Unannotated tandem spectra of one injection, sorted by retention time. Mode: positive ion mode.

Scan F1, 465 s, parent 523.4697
Dominant: 523.467 | Major: 95.084 | Minor: 109.097, 166.087, 167.084, 197.155, 489.411, 521.256 | Trace: 472.005

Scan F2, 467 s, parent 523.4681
Dominant: 93.072, 96.083, 109.095, 279.029, 484.107, 508.352 | Major: 195.112, 225.043, 225.215, 296.290, 359.124, 381.296, 435.113 | Minor: 433.528

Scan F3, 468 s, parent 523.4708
Dominant: 523.467 | Minor: 87.038, 95.089, 118.081, 137.139, 162.906, 197.128, 225.221, 244.129, 274.106, 275.171, 310.290, 503.421, 520.319

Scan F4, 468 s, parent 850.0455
Dominant: 807.996 | Major: 248.917, 809.022, 850.034 | Minor: 175.988, 184.081, 227.923, 319.004, 330.962, 391.918, 424.278, 600.770, 655.986, 807.875

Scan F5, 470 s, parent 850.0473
Dominant: 808.003 | Minor: 245.934, 248.927, 299.927, 317.893, 319.946, 328.979, 451.948, 543.944, 655.982, 675.960, 676.000, 807.919, 809.002

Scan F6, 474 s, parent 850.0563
Dominant: 808.011 | Major: 675.952, 675.983, 850.048 | Minor: 234.964, 245.931, 339.945, 439.997, 471.960, 563.949, 676.025, 699.506, 808.956, 810.014

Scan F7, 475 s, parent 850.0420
Dominant: 808.000 | Major: 675.978, 807.922, 850.036 | Minor: 227.923, 243.945, 245.930, 431.950, 495.324, 584.902, 655.979, 675.930, 808.995, 809.011

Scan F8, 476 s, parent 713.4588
Dominant: 259.156, 323.146, 324.152, 379.208, 380.213, 471.205, 489.212, 523.468, 545.282 | Major: 194.999, 353.262, 524.463, 527.305, 601.352

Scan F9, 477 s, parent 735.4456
Dominant: 381.293, 735.450 | Minor: 123.118, 194.993, 204.146, 207.210, 224.891, 279.181, 299.257, 379.203, 381.251, 382.319, 733.408, 733.439

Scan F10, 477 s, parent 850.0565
Dominant: 807.960, 808.009 | Major: 808.997, 850.050 | Minor: 232.911, 301.110, 490.212, 500.979, 523.972, 563.976, 675.958, 676.958, 808.926, 831.429

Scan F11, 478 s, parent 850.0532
Dominant: 808.001 | Major: 809.018, 850.042 | Minor: 84.085, 245.873, 247.910, 297.943, 301.116, 391.931, 431.963, 543.958, 563.971, 676.012, 696.002

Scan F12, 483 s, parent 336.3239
Dominant: 95.084, 128.107, 148.064, 156.141, 167.140, 182.149, 184.177, 222.191, 240.238, 302.294, 319.286 | Major: 97.062, 151.109, 233.228

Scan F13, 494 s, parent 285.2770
Dominant: 285.273 | Minor: 85.099, 111.078, 121.099, 124.097, 130.063, 143.146, 192.140, 202.192, 203.176, 219.207 | Trace: 139.107, 187.163, 218.919

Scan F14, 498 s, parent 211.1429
Dominant: 211.143 | Major: 183.145

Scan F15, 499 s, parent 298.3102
Dominant: 298.314 | Minor: 133.096, 139.085, 165.119, 195.169, 198.007, 233.906, 283.028 | Trace: 256.093

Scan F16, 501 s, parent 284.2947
Dominant: 284.297 | Minor: 282.284

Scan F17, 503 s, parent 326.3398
Dominant: 89.862, 249.257, 267.270, 284.296, 285.298 | Major: 284.273, 324.295

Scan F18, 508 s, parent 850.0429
Dominant: 808.003 | Major: 808.997, 850.033 | Minor: 175.987, 227.923, 236.976, 250.897, 431.954, 472.975, 509.432, 523.877, 635.966, 675.958, 810.029

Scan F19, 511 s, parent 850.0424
Dominant: 807.994 | Major: 850.051 | Minor: 164.960, 225.006, 225.904, 495.441, 523.972, 675.962, 676.001, 742.329, 807.838, 807.886, 809.017 | Trace: 258.969

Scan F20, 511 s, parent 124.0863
Dominant: 124.087 | Minor: 115.967

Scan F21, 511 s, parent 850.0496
Dominant: 808.001 | Major: 807.933, 809.013, 850.056 | Minor: 254.919, 288.007, 297.946, 319.907, 411.710, 411.944, 431.930, 563.948, 675.974, 808.977

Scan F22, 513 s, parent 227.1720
Dominant: 227.172 | Minor: 182.153, 183.976

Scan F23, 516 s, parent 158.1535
Dominant: 158.155 | Minor: 102.093

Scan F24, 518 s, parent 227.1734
Dominant: 227.175 | Minor: 156.959, 181.089, 200.144 | Trace: 211.111

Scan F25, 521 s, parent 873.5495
Dominant: 873.547 | Minor: 271.228, 272.228, 286.255, 313.276, 347.091, 405.135, 617.263, 617.308 | Trace: 365.098, 618.331, 631.331, 659.344, 660.352

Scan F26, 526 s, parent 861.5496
Dominant: 415.174, 471.236, 527.299, 749.424 | Major: 163.112, 416.179, 472.237, 528.300, 637.297, 693.364, 694.369, 750.434 | Minor: 675.349, 731.423

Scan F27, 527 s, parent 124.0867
Dominant: 124.088 | Major: 123.082, 124.128

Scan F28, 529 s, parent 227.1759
Dominant: 227.177 | Major: 169.103 | Minor: 181.094, 200.975, 209.034, 209.189, 211.103 | Trace: 183.054

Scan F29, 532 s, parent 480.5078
Dominant: 480.506 | Minor: 86.094, 177.037, 197.127, 225.108, 254.132, 256.201, 256.266, 283.233, 338.342, 354.380 | Trace: 257.278, 343.303, 345.361

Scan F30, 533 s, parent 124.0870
Dominant: 124.086 | Minor: 123.085, 124.060, 124.110

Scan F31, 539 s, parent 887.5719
Dominant: 887.579 | Minor: 221.150, 283.026, 286.236, 347.080, 405.134, 419.257, 523.453, 631.331, 632.336, 659.346, 717.476, 843.939, 884.543

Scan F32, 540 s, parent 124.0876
Dominant: 124.088 | Minor: 123.055, 124.063

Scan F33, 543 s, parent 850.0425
Dominant: 807.998 | Major: 809.013, 850.040 | Minor: 175.982, 388.981, 543.960, 655.972, 663.449, 663.495, 675.984, 685.457, 806.349, 808.931, 810.001

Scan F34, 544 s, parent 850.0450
Dominant: 808.007 | Major: 675.987, 850.049 | Minor: 317.948, 319.933, 452.945, 563.990, 663.434, 664.459, 686.356, 686.424, 695.993, 807.928, 809.010

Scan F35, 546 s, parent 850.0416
Dominant: 808.000 | Major: 850.039 | Minor: 234.965, 299.918, 471.953, 543.968, 563.947, 563.983, 655.972, 675.943, 676.002, 693.959, 807.857, 809.001

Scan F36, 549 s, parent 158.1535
Dominant: 158.157 | Minor: 102.096

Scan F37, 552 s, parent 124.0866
Dominant: 124.089 | Minor: 123.051, 123.092, 124.037

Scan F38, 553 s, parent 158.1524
Dominant: 158.155 | Minor: 115.970

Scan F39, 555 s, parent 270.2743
Dominant: 270.274 | Minor: 85.097, 196.166, 211.148, 240.067 | Trace: 252.121

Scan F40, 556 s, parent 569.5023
Dominant: 299.255, 327.287, 551.506 | Major: 300.264 | Minor: 124.116, 138.136, 154.050, 193.055, 243.236, 328.293, 551.370, 551.406, 552.453, 552.514

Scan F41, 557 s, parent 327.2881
Dominant: 327.288 | Minor: 137.130, 181.085, 185.131, 239.089, 261.888 | Trace: 256.885, 283.284

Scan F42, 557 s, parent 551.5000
Dominant: 551.500 | Minor: 95.071, 109.101, 125.098, 153.161, 163.144, 165.162, 171.101, 190.904, 197.103, 230.117, 436.209, 537.527, 549.499

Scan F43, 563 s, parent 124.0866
Dominant: 124.089 | Trace: 95.086

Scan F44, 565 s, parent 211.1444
Dominant: 135.044, 168.070, 170.076, 183.143, 193.078, 194.114, 195.125

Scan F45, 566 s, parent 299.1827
Dominant: 299.180 | Major: 232.985, 233.896, 256.077 | Minor: 111.121, 167.112, 197.142, 241.137, 280.227, 291.289, 297.243

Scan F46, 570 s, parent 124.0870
Dominant: 124.087 | Major: 124.061 | Minor: 123.092, 123.952, 123.997, 124.035

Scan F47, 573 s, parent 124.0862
Dominant: 124.086 | Minor: 123.094, 123.966 | Trace: 124.568

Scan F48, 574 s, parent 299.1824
Dominant: 299.183 | Minor: 109.102, 135.968, 166.109, 207.210, 211.129, 234.903, 243.139, 243.236

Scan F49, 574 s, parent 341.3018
Dominant: 341.301 | Minor: 263.220, 285.116, 295.207, 322.315, 339.350

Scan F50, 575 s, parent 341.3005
Dominant: 341.304 | Minor: 95.084, 220.882, 223.129, 267.164, 294.238 | Trace: 197.023, 263.176, 339.331

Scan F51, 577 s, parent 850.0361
Dominant: 807.999, 850.044 | Major: 808.991 | Minor: 227.924, 236.959, 326.985, 355.051, 371.100, 411.944, 543.962, 584.963, 675.988, 695.983, 811.023

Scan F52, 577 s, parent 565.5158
Dominant: 565.517 | Minor: 97.104, 123.095, 179.183, 201.137, 237.113, 267.285, 267.309, 284.292, 311.328, 401.030 | Trace: 282.261, 425.367, 549.470

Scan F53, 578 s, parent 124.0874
Dominant: 124.087 | Trace: 99.927

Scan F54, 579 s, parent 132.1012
Dominant: 132.105 | Major: 86.081 | Minor: 90.901, 121.966

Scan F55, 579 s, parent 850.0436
Dominant: 807.999 | Major: 371.098, 675.994 | Minor: 212.915, 224.177, 285.016, 321.945, 355.008, 445.090, 446.127, 563.962, 583.973, 675.955, 809.002

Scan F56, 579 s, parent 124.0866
Dominant: 124.087 | Trace: 123.082

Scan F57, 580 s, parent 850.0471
Dominant: 807.998 | Major: 850.041 | Minor: 236.975, 257.069, 267.957, 319.930, 445.115, 534.975, 564.964, 583.989, 675.735, 675.816, 675.955, 808.992

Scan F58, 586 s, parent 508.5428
Dominant: 508.544 | Minor: 254.250, 256.260, 284.297 | Trace: 123.104, 216.181, 253.246, 257.266, 281.301, 282.275, 285.297, 310.327, 345.325, 449.429

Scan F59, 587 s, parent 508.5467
Dominant: 508.549 | Major: 254.253 | Minor: 82.993, 183.203, 193.204, 256.257, 282.275, 284.295, 492.084, 501.222 | Trace: 265.198, 303.346, 473.446, 473.481

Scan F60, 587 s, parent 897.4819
Dominant: 563.235, 619.289, 675.344, 729.291 | Major: 163.115, 564.235, 620.276, 676.361, 730.278, 785.359 | Minor: 205.120, 729.208, 731.421, 785.289

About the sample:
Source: Staphylococcus capitis
MS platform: maXis
Medium: Tryptic Soy Broth
Extract: methanol
Material: bacterial culture supernatant extract
Setting: healthy human skin isolate
Title: Staphylococcus healthy skin isolates
Accession: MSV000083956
